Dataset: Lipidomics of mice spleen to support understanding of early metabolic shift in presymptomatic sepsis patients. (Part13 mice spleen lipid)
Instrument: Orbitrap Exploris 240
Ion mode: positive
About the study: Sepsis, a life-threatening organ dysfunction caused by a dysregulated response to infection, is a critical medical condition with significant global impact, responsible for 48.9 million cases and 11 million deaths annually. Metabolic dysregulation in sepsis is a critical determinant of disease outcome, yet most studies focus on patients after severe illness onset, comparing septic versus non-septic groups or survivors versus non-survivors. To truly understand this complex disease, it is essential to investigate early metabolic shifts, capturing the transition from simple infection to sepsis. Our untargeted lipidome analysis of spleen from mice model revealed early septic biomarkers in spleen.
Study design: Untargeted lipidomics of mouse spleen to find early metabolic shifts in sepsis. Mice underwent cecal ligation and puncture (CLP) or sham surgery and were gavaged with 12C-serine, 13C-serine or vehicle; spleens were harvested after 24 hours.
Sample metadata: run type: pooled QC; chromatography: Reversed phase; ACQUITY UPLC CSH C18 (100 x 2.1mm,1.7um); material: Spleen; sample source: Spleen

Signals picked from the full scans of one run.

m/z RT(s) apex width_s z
1085.309 856 1.7e6 5 1
1308.299 856 1.7e6 15 1
1333.225 856 1.5e6 15 -
1444.378 856 1.1e6 7 -
722.527 856 8.1e5 3 -
1112.340 857 3.9e6 5 1
1084.304 857 1.5e6 5 -
1284.278 857 1.2e6 4 -
1234.383 857 8.5e5 6 -
1344.336 857 8.0e5 4 -
703.215 857 7.8e5 20 -
1122.240 858 4.7e6 9 1
1115.226 858 3.0e6 3 -
1101.326 858 2.4e6 4 -
1141.368 858 1.9e6 3 -
203.081 858 1.8e6 4 -
894.695 858 1.8e6 4 1
1158.290 858 1.4e6 9 -
721.595 858 1.4e6 5 -
850.251 858 1.1e6 9 1
1161.277 858 9.3e5 9 1
279.084 858 7.7e5 3 -
1274.251 858 7.3e5 11 -
645.543 858 7.2e5 5 -
704.213 858 6.3e5 12 -
1430.233 858 6.2e5 7 -
548.504 858 6.0e5 11 -
463.131 858 5.8e5 6 -
1156.395 858 7.0e6 4 1
1116.514 858 5.3e6 4 1
1115.483 858 4.8e6 3 1
1115.194 858 4.6e6 4 3
1155.381 858 3.7e6 3 -
355.070 858 3.2e6 4 1
299.062 858 3.1e6 4 1
359.029 858 3.0e6 5 -
1037.269 858 2.9e6 3 1
778.590 858 2.3e6 8 1
1099.328 858 2.1e6 5 1
1115.561 858 2.1e6 4 1
268.978 858 2.1e6 4 -
640.587 858 1.5e6 5 -
1447.258 858 1.2e6 8 -
278.593 858 1.0e6 3 -
278.843 858 9.2e5 3 -
279.093 858 8.7e5 3 -
281.051 858 8.5e5 5 -
1179.297 858 5.6e5 7 -
716.640 859 6.1e5 4 -
1186.358 860 7.2e6 3 1
950.285 860 2.4e6 3 1
1193.257 860 1.4e6 10 1
1354.337 860 1.1e6 5 -
1280.309 860 3.9e6 3 1
1010.323 860 3.1e6 3 1
1159.291 860 1.5e6 9 1
1336.383 860 9.9e5 5 1
1147.264 860 8.3e5 7 -
744.593 860 7.3e5 3 -
1151.316 860 6.1e5 7 -
1339.382 861 1.1e6 3 -
835.239 861 9.7e5 3 1
981.334 861 6.2e5 3 -
980.335 861 5.5e5 3 -
1355.360 861 2.1e6 3 -
1482.237 861 8.7e5 7 1
1362.301 861 6.0e5 6 -
1477.243 862 3.6e6 16 -
686.585 862 3.4e6 4 1
772.274 862 3.0e6 3 1
1100.305 862 9.4e5 5 1
1374.363 862 8.2e5 5 -
1334.219 862 6.6e5 7 -
1144.271 863 2.0e6 6 1
707.703 863 1.7e6 4 1
1354.253 863 1.7e6 5 1
1318.231 863 1.7e6 3 1
1368.271 863 1.3e6 9 1
1370.365 863 1.1e6 9 -
870.694 863 1.1e6 6 1
1142.260 863 7.9e5 5 1
693.689 863 5.8e5 3 -
1459.316 863 5.8e5 5 -
1099.215 863 5.5e5 4 -
1376.323 863 5.4e5 5 1
967.317 863 8.9e5 6 1
1372.268 863 8.1e5 5 1
1280.371 863 7.9e5 3 1
1423.274 863 6.8e5 13 -
1236.267 863 6.5e5 3 -
1292.209 863 5.0e5 3 -
892.244 864 6.9e6 4 -
622.614 864 6.9e6 4 1
893.245 864 6.7e6 3 1
834.679 864 6.6e6 4 1
1478.241 864 4.6e6 20 1
644.596 864 3.8e6 4 1
604.603 864 2.6e6 4 1
1233.274 864 1.9e6 4 1
695.702 864 1.8e6 4 1
1176.210 864 1.4e6 5 1
1232.273 864 1.4e6 3 -
1306.400 864 1.4e6 7 1
1297.284 864 8.6e5 3 -
794.688 864 8.0e5 3 -
660.570 864 5.9e5 3 -
1271.258 865 7.2e6 26 1
1416.278 865 4.5e6 37 -
1476.242 865 2.7e6 20 -
1356.335 865 1.5e6 4 -
990.408 865 1.4e6 3 1
1249.335 865 8.7e5 3 1
850.653 865 6.8e5 3 -
1248.333 865 6.7e5 4 -
722.528 865 6.4e5 6 -
907.260 865 6.5e6 3 1
906.260 865 6.4e6 3 -
1263.356 865 6.3e6 3 1
1262.355 865 4.8e6 3 -
1257.437 865 1.4e6 3 1
223.064 865 8.0e5 29 -
1113.344 866 9.2e5 4 -
372.101 866 6.1e5 5 -
281.051 866 5.0e5 6 -
1372.601 867 3.9e6 3 1
1395.400 867 2.5e6 5 -
1373.203 867 2.2e6 4 -
268.978 867 2.2e6 4 -
203.086 867 2.0e6 5 -
285.010 867 1.8e6 4 -
1439.460 867 1.3e6 4 1
342.719 867 1.2e6 3 -
342.470 867 1.1e6 3 -
1421.391 867 1.0e6 3 1
1417.379 867 9.0e5 6 -
565.567 867 8.6e5 12 -
1438.457 867 8.2e5 3 -
1112.341 867 8.0e5 4 -
1252.228 867 7.3e5 10 -
953.282 867 5.8e5 6 -
1460.315 867 5.6e5 13 -
1339.334 867 5.5e5 3 -
1389.308 867 6.2e6 4 -
1368.165 867 5.9e6 4 -
1333.342 867 2.7e6 4 1
1354.357 867 2.6e6 4 1
355.070 867 2.6e6 5 1
1409.409 867 2.6e6 5 -
1368.102 867 2.4e6 3 2
299.062 867 2.4e6 5 -
1369.666 867 2.3e6 5 -
1394.401 867 1.4e6 4 -
342.103 867 1.3e6 4 -
342.353 867 1.2e6 4 -
342.603 867 1.1e6 4 2
342.852 867 1.0e6 3 -
225.043 867 9.0e5 6 -
342.339 867 8.2e5 5 -
342.588 867 7.7e5 5 -
1382.391 867 7.7e5 5 1
1462.213 867 6.7e5 6 -
227.449 867 6.1e5 6 -
438.379 867 5.0e5 14 -
359.029 868 3.3e6 5 1
951.288 868 1.3e6 6 -
429.089 868 1.3e6 4 -
1126.392 868 1.2e6 4 1
1419.380 868 7.0e5 5 1
519.139 868 5.1e5 10 -
950.286 869 1.1e6 6 -
776.232 869 9.2e5 11 -
664.458 869 5.6e5 13 -
1102.211 869 1.8e6 6 1
1100.214 869 1.3e6 8 1
638.656 869 6.3e5 13 -
1288.188 870 5.3e5 4 -
829.715 870 5.2e5 5 -
1146.327 871 2.6e6 8 -
1224.343 871 1.7e6 8 -
1350.429 871 1.1e6 3 1
1429.351 871 7.8e5 9 -
1001.288 871 6.2e5 5 -
1151.326 871 6.1e5 4 -
966.226 871 5.4e5 3 -
1428.348 871 5.4e5 5 -
1041.246 871 3.3e6 4 1
1040.245 871 3.1e6 3 -
1300.364 871 1.7e6 5 1
1101.305 871 6.6e5 5 1
967.227 871 5.3e5 5 1
1235.363 872 3.6e6 3 1
1327.322 872 3.3e6 17 -
1234.362 872 2.9e6 3 -
1431.345 872 8.9e5 5 -
704.213 872 5.7e5 5 -
300.145 872 5.0e5 5 -
592.676 873 3.7e6 4 1
1289.190 873 7.1e5 5 1
1433.345 873 5.2e5 5 -
650.645 873 2.4e6 4 1
963.323 873 1.9e6 4 1
962.322 873 1.9e6 5 -
1262.392 873 1.9e6 4 -
966.319 873 1.2e6 5 -
1294.285 873 1.2e6 17 1
672.626 873 1.0e6 3 -
1250.232 873 7.6e5 4 -
1370.283 874 1.3e6 5 1
1356.321 874 4.6e6 8 -
1361.309 874 1.7e6 21 -
844.277 874 1.4e6 3 1
1368.277 874 9.7e5 3 -
1313.302 874 5.0e5 10 -
1231.414 875 7.0e6 3 1
1230.411 875 5.2e6 4 -
1229.401 875 2.8e6 3 -
1328.320 875 2.6e6 13 1
1112.288 875 2.3e6 3 1
1215.386 875 1.7e6 3 -
1173.351 875 1.2e6 4 1
285.010 875 1.2e6 4 -
1248.342 875 9.4e5 8 -
297.598 875 8.0e5 4 -
297.348 875 7.9e5 3 -
225.043 875 7.7e5 4 -
482.405 875 6.8e5 6 -
708.513 875 6.6e5 5 -
1403.244 875 6.5e5 10 -
297.848 875 5.5e5 3 -
1216.402 876 6.1e6 4 -
359.029 876 3.0e6 3 -
203.086 876 2.6e6 4 -
1111.290 876 2.0e6 3 -
355.070 876 2.0e6 4 1
299.062 876 1.7e6 5 -
268.978 876 1.3e6 3 -
429.089 876 1.1e6 3 -
1458.315 876 7.5e5 6 -
297.098 876 7.5e5 3 -
415.037 876 7.1e5 3 -
1400.246 876 5.5e5 10 1
1461.319 876 5.5e5 8 -
1357.314 876 4.8e6 20 -
1354.332 876 2.4e6 4 1
1131.333 876 2.1e6 3 1
548.504 876 8.6e5 8 -
925.271 876 7.5e5 38 -
1260.377 877 3.5e6 3 1
1130.330 877 1.8e6 4 -
833.279 877 1.7e6 3 -
1476.342 877 1.7e6 38 -
832.278 877 1.4e6 3 -
1249.343 877 9.9e5 5 1
628.195 877 9.6e5 83 1
1234.328 877 6.3e5 3 1
1085.345 878 1.6e6 3 1
1382.417 878 1.2e6 4 1
1220.343 878 1.0e6 20 -
1380.420 878 7.6e5 7 1
1043.246 878 6.9e5 5 1
297.082 878 6.0e5 104 -
1057.277 879 5.0e6 4 1
636.629 879 2.9e6 3 1
658.612 879 1.5e6 3 1
618.619 879 9.0e5 3 -
704.212 879 5.3e5 23 -
1056.277 880 4.6e6 4 -
709.718 880 8.6e5 3 -
1061.276 880 8.5e5 5 -
1191.269 880 6.8e5 5 1
1250.236 880 6.3e5 6 -
703.214 880 5.2e5 100 -
1470.430 880 6.8e6 5 1
1464.329 880 5.1e6 3 1
1443.166 880 4.9e6 4 1
1484.440 880 4.4e6 5 1
1443.641 880 3.8e6 4 1
1442.166 880 3.4e6 3 -
1463.327 880 3.3e6 4 -
1446.636 880 2.7e6 3 -
1442.641 880 2.6e6 4 -
1429.369 880 2.3e6 5 1
1408.370 880 2.2e6 3 1
1428.373 880 1.4e6 5 -
285.010 880 7.9e5 4 -
361.225 880 7.7e5 3 -
360.609 880 7.0e5 4 -
360.975 880 6.2e5 3 -
1468.421 880 5.3e5 4 -
1443.217 881 4.5e6 4 1
1443.098 881 1.8e6 3 2
1407.362 881 1.5e6 4 -
1446.092 881 1.0e6 3 -
1483.423 881 1.0e6 5 -
1427.377 881 9.7e5 3 -
1331.455 881 8.9e5 3 1
360.858 881 6.7e5 4 -
360.028 881 6.6e5 3 -
361.108 881 6.2e5 4 2
778.231 881 5.1e5 16 -
846.696 882 9.4e5 5 1
1469.422 882 9.1e5 5 -
288.922 882 7.4e5 54 -
1417.277 882 6.4e6 32 1
1477.343 882 8.2e5 37 -
554.176 882 7.1e5 12 1
879.745 883 5.5e5 3 2
872.710 883 5.9e5 8 -
1358.310 884 5.2e6 10 1
996.309 884 1.8e6 3 -
1412.374 884 1.7e6 14 1
1201.411 884 1.6e6 3 1
1173.378 884 1.1e6 3 -
1172.375 884 9.3e5 4 -
1362.308 884 8.6e5 7 1
966.263 885 4.2e6 4 1
997.310 885 2.1e6 3 1
1200.410 885 1.0e6 4 -
1186.385 885 5.1e5 3 1
1472.339 885 1.7e6 35 1
1064.427 885 1.4e6 3 1
1036.393 885 6.2e5 3 1
1297.282 885 6.0e5 12 -
642.603 886 7.0e6 4 1
663.533 886 3.6e6 4 1
1272.129 886 2.3e6 3 1
1374.380 886 1.4e6 5 -
846.293 886 1.3e6 4 1
1425.446 886 7.7e5 5 -
1427.446 886 7.1e5 5 1
684.651 886 6.8e5 3 1
1024.309 886 6.1e5 5 -
1423.273 886 5.9e5 16 -
670.634 886 5.5e5 3 -
1424.447 886 5.3e5 4 -
1308.383 887 1.7e6 4 1
607.566 887 1.4e6 4 1
1041.246 887 1.1e6 5 -
1040.245 887 9.6e5 5 -
341.305 887 6.8e5 4 -
1486.260 887 5.4e5 9 1
1026.306 887 5.1e5 4 1
1463.230 887 5.4e6 11 -
1466.227 887 7.6e5 11 -
998.290 888 5.9e5 3 -
1368.184 890 4.2e6 3 1
1425.247 890 3.6e6 3 1
1424.246 890 2.4e6 4 -
1159.183 890 1.6e6 3 1
1303.419 890 1.5e6 3 -
355.070 890 1.1e6 6 -
1234.322 890 6.8e5 6 1
1176.212 890 5.7e5 4 1
1189.299 890 5.1e5 3 -
1290.420 891 5.4e6 3 1
1304.432 891 3.9e6 3 1
1464.229 891 3.0e6 12 1
1263.588 891 2.8e6 4 1
1263.199 891 2.5e6 4 1
1161.181 891 1.9e6 4 1
203.086 891 1.6e6 4 -
299.062 891 1.5e6 5 1
1249.236 891 1.5e6 4 1
1186.308 891 1.5e6 3 1
1289.406 891 1.3e6 3 -
1429.352 891 1.3e6 6 1
359.029 891 1.2e6 6 1
1310.304 891 1.2e6 4 1
1308.305 891 7.4e5 4 -
907.260 891 7.2e5 5 1
227.450 891 7.0e5 3 -
850.251 891 6.6e5 44 -
315.603 891 5.9e5 3 -
316.103 891 5.7e5 3 -
315.854 891 5.4e5 3 -
1454.437 891 5.3e5 7 1
1455.331 891 2.4e6 4 -
1263.545 891 1.8e6 4 1
996.308 891 1.0e6 3 1
1264.642 891 9.9e5 3 -
1428.350 891 8.6e5 4 -
268.978 891 8.3e5 5 -
992.760 891 5.0e5 4 -
1204.346 892 8.5e5 4 -
916.753 892 7.4e5 4 2
1353.249 892 6.5e5 8 1
285.010 892 5.9e5 6 -
1278.332 893 5.0e6 4 -
1205.349 893 1.1e6 3 -
1482.383 893 7.3e5 3 1
1279.333 893 6.5e6 3 1
1334.395 893 1.8e6 3 1
1037.341 893 1.5e6 4 1
1036.341 893 1.3e6 4 -
1456.438 893 6.8e5 8 1
650.645 894 7.1e6 4 1
632.634 894 2.2e6 4 1
723.734 894 1.8e6 4 1
1416.375 894 1.1e6 10 -
672.627 895 4.1e6 5 1
